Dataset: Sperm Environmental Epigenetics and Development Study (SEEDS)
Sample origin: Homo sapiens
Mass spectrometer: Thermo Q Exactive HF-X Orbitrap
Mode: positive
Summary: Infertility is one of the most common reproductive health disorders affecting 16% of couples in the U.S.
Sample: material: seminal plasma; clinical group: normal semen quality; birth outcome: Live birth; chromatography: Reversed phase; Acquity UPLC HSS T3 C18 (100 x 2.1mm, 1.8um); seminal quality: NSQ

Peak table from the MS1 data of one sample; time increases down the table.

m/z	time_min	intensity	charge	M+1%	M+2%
260.2171	6.19	1.2e7	2	32	-
923.7957	6.19	9.2e6	3	86	-
560.2928	6.19	6.6e6	-	-	-
391.5036	6.19	2.7e6	-	-	-
519.4273	6.19	2.4e6	-	-	-
260.1855	6.19	1.8e6	-	-	-
502.2146	6.22	9.6e6	-	-	-
243.1339	6.22	1.4e6	-	-	-
163.9767	6.27	2.0e7	-	-	-
618.0671	6.27	1.9e7	-	-	-
173.0289	6.27	1.9e7	-	-	-
297.1807	6.27	1.9e7	-	-	-
617.8165	6.27	1.5e7	2	94	-
196.0029	6.27	1.2e7	-	-	-
118.9791	6.27	1.1e7	-	-	-
494.6551	6.27	7.2e6	-	-	-
167.0679	6.27	1.3e6	-	-	-
261.2248	6.29	1.3e7	2	33	-
601.6242	6.29	7.5e6	3	107	-
586.0525	6.29	6.2e6	-	-	-
521.4429	6.29	2.6e6	-	-	-
692.9484	6.29	2.2e6	-	-	-
692.7480	6.29	2.1e6	-	-	-
693.1491	6.29	1.3e6	-	-	-
132.9583	6.34	1.3e7	-	-	-
166.9849	6.34	8.7e6	-	-	-
193.0836	6.34	3.6e6	-	-	-
317.6941	6.34	2.5e6	-	-	-
135.0441	6.34	1.7e6	-	-	-
153.0339	6.34	1.4e6	-	-	-
882.7642	6.34	1.3e6	-	-	-
480.8931	6.37	1.5e6	3	78	-
122.9750	6.37	1.0e6	-	-	-
723.7571	6.39	2.8e7	-	-	-
612.3394	6.39	2.4e7	-	-	-
723.9576	6.39	2.1e7	-	-	-
612.0887	6.39	1.9e7	2	82	-
904.1947	6.39	1.8e7	2	64	-
904.4453	6.39	1.7e7	-	-	-
752.9688	6.39	1.6e7	-	-	-
